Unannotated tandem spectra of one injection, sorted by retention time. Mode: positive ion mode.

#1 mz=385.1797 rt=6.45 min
m/z 142.941/16|145.097/15|153.126/13|161.151/14|196.100/14|199.021/15|324.172/13|324.324/31|325.329/19|338.338/25|353.210/13|383.184/94|383.256/15|385.177/100.

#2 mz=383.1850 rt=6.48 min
m/z 91.054/11|142.939/14|148.061/11|149.131/9|159.003/11|190.069/13|205.075/10|289.156/11|303.181/17|324.326/16|338.341/13|341.211/9|381.301/13|383.188/100.

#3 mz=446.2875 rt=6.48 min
m/z 89.064/2|102.064/1|144.079/1|165.091/1|177.107/2|232.124/1|272.696/1|421.698/1|427.118/1|435.290/1|438.742/1|439.868/1|444.298/1|446.287/100.

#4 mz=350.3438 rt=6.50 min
m/z 81.025/12|101.061/12|105.070/15|123.117/11|127.110/11|142.938/12|147.113/10|150.085/12|189.165/11|250.179/11|252.255/13|308.212/10|323.323/14|350.343/100.

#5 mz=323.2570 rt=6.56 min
m/z 129.090/68|137.138/34|152.081/34|153.126/40|156.063/39|195.070/33|225.020/45|265.251/44|283.265/71|294.156/84|315.671/36|321.040/32|321.229/37|323.258/100.

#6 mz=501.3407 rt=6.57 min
m/z 80.057/5|124.079/5|177.112/6|188.110/5|235.786/5|282.755/5|341.787/4|379.170/11|415.182/5|434.203/5|447.199/5|499.300/4|499.361/6|501.340/100.

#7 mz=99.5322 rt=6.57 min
m/z 82.022/63|88.022/72|97.033/100.

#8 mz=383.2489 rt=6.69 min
m/z 107.070/100|127.146/14|155.132/14|183.096/12|187.025/15|202.166/10|205.077/10|247.207/12|253.080/11|303.291/16|338.347/15|343.224/11|351.193/12|362.714/11.

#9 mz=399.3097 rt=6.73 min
m/z 115.054/5|147.115/7|223.176/5|263.920/5|275.150/6|282.133/5|287.143/5|296.313/12|356.178/7|365.345/5|386.742/6|397.207/8|397.390/5|399.308/100.

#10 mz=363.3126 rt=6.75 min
m/z 89.062/37|107.068/25|119.087/21|133.087/50|177.112/34|195.121/100|196.131/28|272.112/25|315.159/23|318.673/23|324.179/49|333.169/33|333.243/22|363.309/67.

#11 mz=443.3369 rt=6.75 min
m/z 110.107/3|125.092/3|143.083/4|155.107/3|213.100/3|246.094/3|329.197/4|352.051/5|357.201/3|361.172/3|368.979/3|385.284/3|441.259/4|443.335/100.

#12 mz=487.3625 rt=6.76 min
m/z 133.088/9|157.079/5|255.232/10|256.235/8|319.695/6|324.186/6|328.136/5|328.699/10|331.262/6|366.068/5|395.207/6|464.689/6|484.288/6|487.363/100.

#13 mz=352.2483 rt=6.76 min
m/z 81.018/23|94.026/6|122.060/3|150.090/13|164.104/5|165.114/100|166.116/8|193.107/4|194.116/86|195.120/7|210.111/10|306.241/7|350.267/3|352.249/4.

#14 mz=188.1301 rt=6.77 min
m/z 81.065/16|97.096/28|97.995/16|100.109/16|107.091/12|125.097/67|125.989/14|126.100/17|142.123/57|144.104/14|144.985/15|170.118/12|171.104/29|188.131/100.

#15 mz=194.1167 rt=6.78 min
m/z 97.011/59|105.068/74|152.944/71|153.119/89|163.074/100|167.071/85.

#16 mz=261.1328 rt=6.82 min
m/z 129.063/17|185.905/1|193.166/12|198.959/10|203.130/5|206.042/11|217.035/13|219.986/13|237.909/15|261.132/100.

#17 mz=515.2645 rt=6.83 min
m/z 117.087/4|133.086/5|144.080/3|215.146/3|239.148/3|389.262/4|395.311/3|435.309/6|435.369/9|436.382/4|439.313/3|505.338/2|513.332/4|515.263/100.

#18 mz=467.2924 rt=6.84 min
m/z 160.054/13|177.107/12|178.116/13|195.130/17|201.090/12|227.205/12|233.184/12|253.182/21|379.356/14|427.198/13|431.274/13|465.220/14|465.370/12|467.289/100.

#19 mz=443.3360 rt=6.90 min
m/z 77.970/5|89.060/7|109.067/7|114.061/6|144.075/6|154.932/6|169.120/5|177.109/11|211.054/6|263.142/5|345.177/6|397.205/9|422.214/6|443.335/100.

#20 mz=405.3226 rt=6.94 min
m/z 75.042/12|131.071/37|137.135/13|239.237/19|259.171/17|262.120/12|283.140/12|287.699/12|313.276/100|314.275/27|315.284/14|325.261/25|387.312/100|388.317/26.

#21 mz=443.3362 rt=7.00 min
m/z 83.086/5|135.127/4|151.096/4|203.135/4|221.141/4|239.086/4|366.879/3|377.265/7|385.179/5|403.148/4|405.276/4|440.820/4|441.232/6|443.336/100.

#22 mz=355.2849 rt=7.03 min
m/z 95.085/100|114.083/55|120.090/59|138.142/53|149.148/57|163.080/54|185.152/57|245.225/75|263.235/96|310.320/64|332.313/53|334.254/60|337.293/89|338.275/53.

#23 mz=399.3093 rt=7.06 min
m/z 123.119/9|133.096/10|135.122/12|168.060/11|207.029/11|262.920/10|265.141/10|291.309/10|371.254/11|383.194/10|391.269/10|397.194/26|397.375/9|399.310/100.

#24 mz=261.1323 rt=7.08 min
m/z 160.851/1|161.103/8|173.952/1|204.149/10|208.136/11|209.948/1|219.133/8|220.940/6|245.146/6|261.132/100.

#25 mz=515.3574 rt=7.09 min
m/z 86.062/6|117.093/6|125.061/6|158.966/6|245.143/6|250.894/6|435.210/13|482.315/10|482.811/26|504.259/6|512.310/13|513.297/8|513.339/7|515.354/100.

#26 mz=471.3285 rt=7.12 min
m/z 89.060/7|91.073/5|133.085/11|144.075/10|150.139/5|166.098/5|188.105/10|333.203/5|352.242/6|373.219/8|373.720/5|468.787/6|469.315/15|471.331/100.

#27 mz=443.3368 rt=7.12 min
m/z 90.978/4|95.055/3|140.041/4|151.101/5|273.177/6|288.073/4|306.238/4|361.260/4|367.244/5|385.230/4|408.247/4|441.225/19|441.294/5|443.336/100.

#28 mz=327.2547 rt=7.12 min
m/z 95.084/7|109.108/8|127.112/24|131.008/6|133.078/6|151.145/7|237.100/7|274.141/7|282.282/7|289.255/7|306.220/21|315.227/7|324.226/7|327.255/100.

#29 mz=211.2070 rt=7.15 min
m/z 83.086/53|95.086/56|96.086/23|97.098/21|109.101/100|113.096/21|113.132/26|124.117/28|129.129/27|130.144/35|137.131/33|147.993/27|169.081/30|201.110/34.

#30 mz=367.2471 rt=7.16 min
m/z 122.059/4|133.105/4|142.937/5|155.147/4|174.123/4|234.129/5|303.153/4|321.293/4|324.236/4|344.207/4|365.128/4|365.232/8|365.267/4|367.247/100.

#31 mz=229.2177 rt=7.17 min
m/z 83.048/35|90.062/44|103.079/52|111.115/50|145.119/41|147.952/36|159.136/38|186.958/85|186.978/35|187.000/31|187.169/39|204.972/35|226.153/37|229.217/100.

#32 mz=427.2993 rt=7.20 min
m/z 86.075/29|97.105/44|109.032/27|131.072/29|144.082/25|166.090/37|210.119/30|232.127/34|263.029/29|276.158/34|367.257/30|425.261/45|425.301/27|427.303/100.

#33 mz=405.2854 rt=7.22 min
m/z 75.047/56|89.063/52|121.109/53|144.079/100|188.105/53|195.112/48|199.132/47|232.124/73|245.127/48|254.145/49|255.231/56|297.071/53|307.670/65|403.256/59.

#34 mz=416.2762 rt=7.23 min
m/z 89.058/5|123.079/4|163.031/5|166.092/5|177.108/5|179.119/4|295.211/6|331.240/7|348.286/5|349.189/4|369.231/4|373.265/6|384.199/5|416.274/100.

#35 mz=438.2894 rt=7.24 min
m/z 95.088/10|102.068/9|113.128/15|120.003/8|133.086/11|183.015/8|273.096/9|273.161/12|361.331/17|381.185/8|404.299/8|419.135/9|436.397/8|438.284/100.

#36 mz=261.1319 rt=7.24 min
m/z 191.025/12|259.010/1|259.288/12|261.131/100.

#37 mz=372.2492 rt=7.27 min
m/z 143.069/9|190.047/9|212.128/11|240.238/9|245.199/12|305.149/9|331.222/13|333.134/12|333.221/10|339.205/13|362.187/11|370.230/12|370.257/11|372.250/100.

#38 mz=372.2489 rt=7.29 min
m/z 103.983/12|125.982/14|184.057/10|188.083/13|231.058/10|245.062/17|268.268/15|279.203/16|296.287/11|298.284/15|312.205/13|329.197/12|370.169/13|372.247/100.

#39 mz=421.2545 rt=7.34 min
m/z 90.977/65|158.968/12|208.207/11|259.013/16|277.184/16|338.110/11|350.380/14|353.269/100|354.264/28|400.276/11|402.297/16|419.259/23|419.272/15|419.312/14.

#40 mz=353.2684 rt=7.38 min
m/z 90.058/7|99.065/8|100.073/6|142.130/8|281.191/8|287.200/9|293.191/7|295.193/7|300.215/8|319.711/8|331.294/12|335.233/8|338.339/17|353.268/100.

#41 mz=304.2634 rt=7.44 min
m/z 88.071/1|109.148/1|164.205/1|207.057/1|217.918/1|257.108/2|275.206/1|299.680/1|302.052/1|304.263/100.

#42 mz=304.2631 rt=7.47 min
m/z 170.980/6|173.121/6|179.010/6|264.205/6|281.177/3|287.237/3|299.119/2|299.367/4|304.262/100.

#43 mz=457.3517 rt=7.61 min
m/z 133.101/1|142.940/1|203.178/1|207.046/1|219.207/1|243.146/1|301.219/1|303.763/1|334.093/1|454.361/1|455.085/1|455.242/2|455.335/38|457.351/100.

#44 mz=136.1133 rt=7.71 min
m/z 75.873/5|121.091/11|136.113/100.

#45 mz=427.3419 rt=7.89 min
m/z 83.082/2|106.922/2|109.065/2|177.114/3|226.956/2|256.719/3|267.229/3|369.190/2|386.762/3|425.159/2|425.216/2|425.277/7|425.319/4|427.340/100.

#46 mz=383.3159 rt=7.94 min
m/z 107.085/13|109.106/14|149.133/15|187.014/15|251.231/22|257.136/14|295.193/13|302.235/15|321.313/13|338.341/89|339.343/23|339.370/14|381.298/16|383.311/100.

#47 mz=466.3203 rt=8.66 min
m/z 89.060/8|129.987/8|226.956/9|243.072/9|246.157/6|249.120/7|329.233/6|376.321/10|423.317/8|423.372/6|459.296/6|464.235/6|464.348/8|466.318/100.

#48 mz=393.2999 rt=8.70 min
m/z 149.023/18|150.029/7|167.035/10|168.032/9|188.935/7|195.004/9|279.162/10|280.164/7|327.174/8|335.109/9|352.682/8|365.307/9|391.253/8|393.297/100.

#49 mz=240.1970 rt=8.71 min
m/z 90.975/13|114.091/19|125.095/32|127.146/17|151.008/2|158.968/18|163.146/14|166.128/18|181.161/30|182.163/15|184.135/18|222.178/9|223.169/19|240.197/100.

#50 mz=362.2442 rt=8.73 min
m/z 90.975/6|134.050/7|140.967/7|158.966/23|226.953/50|251.127/7|271.763/5|273.307/4|276.852/3|294.924/2|315.176/5|343.223/2|360.327/5|362.243/100.

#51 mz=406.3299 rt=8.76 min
m/z 158.958/7|200.954/6|202.954/6|294.043/8|294.924/5|336.922/5|337.086/6|360.321/13|361.326/14|363.119/2|390.713/2|406.330/100.

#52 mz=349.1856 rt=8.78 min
m/z 95.086/8|129.990/8|196.173/10|213.025/7|234.072/6|238.216/7|251.933/5|283.074/4|304.267/15|321.308/4|334.319/6|347.173/4|347.292/5|349.183/100.

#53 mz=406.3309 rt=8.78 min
m/z 100.948/11|135.002/5|148.939/7|158.963/7|222.226/6|358.297/5|360.323/20|361.333/6|361.347/7|365.117/6|374.309/5|379.889/8|404.312/6|406.332/100.

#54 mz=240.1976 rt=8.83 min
m/z 82.941/13|90.982/22|99.118/7|123.117/20|125.097/20|158.961/15|177.111/20|181.161/34|224.123/14|240.198/100.

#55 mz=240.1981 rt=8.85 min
m/z 89.064/24|111.084/17|158.971/28|163.146/17|165.053/10|181.160/43|182.166/18|199.131/18|204.964/22|223.185/8|240.196/100.

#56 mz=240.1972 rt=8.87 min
m/z 85.103/8|111.118/12|123.146/12|128.113/4|149.099/10|180.176/11|183.167/11|200.239/8|206.111/1|240.198/100.

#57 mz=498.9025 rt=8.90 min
m/z 117.095/11|158.965/45|216.915/12|225.968/16|226.954/100|294.942/16|296.931/13|362.930/31|429.285/12|430.915/11|437.335/11|495.836/22|496.327/13|496.811/13.

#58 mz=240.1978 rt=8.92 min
m/z 78.019/10|95.111/15|124.959/12|125.016/16|128.108/14|129.099/20|158.971/13|181.156/13|238.252/9|240.196/100.

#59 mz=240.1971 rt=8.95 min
m/z 90.978/15|125.099/13|152.110/10|181.162/19|192.775/2|240.197/100.

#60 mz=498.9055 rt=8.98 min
m/z 140.970/15|158.965/47|226.954/100|227.094/13|227.968/15|249.170/13|255.152/14|265.962/13|362.926/29|397.224/14|430.901/22|466.318/17|468.404/13|496.326/13.

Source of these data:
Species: Homo sapiens
Instrument: maXis
Study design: Molecular traces left on hands and phones were sampled from volunteers, repeated 4 months after a first collection. The study asks how stable personal skin and lifestyle chemistry is on hands and phones over time.
Material: hand skin swab
Method: maXis Impact, ESI positive
Time: 4 months after first collection (Time2)
Extract: ethanol-water (1:1)
Project: Trace detection 10 volunteers 4 months later Time2
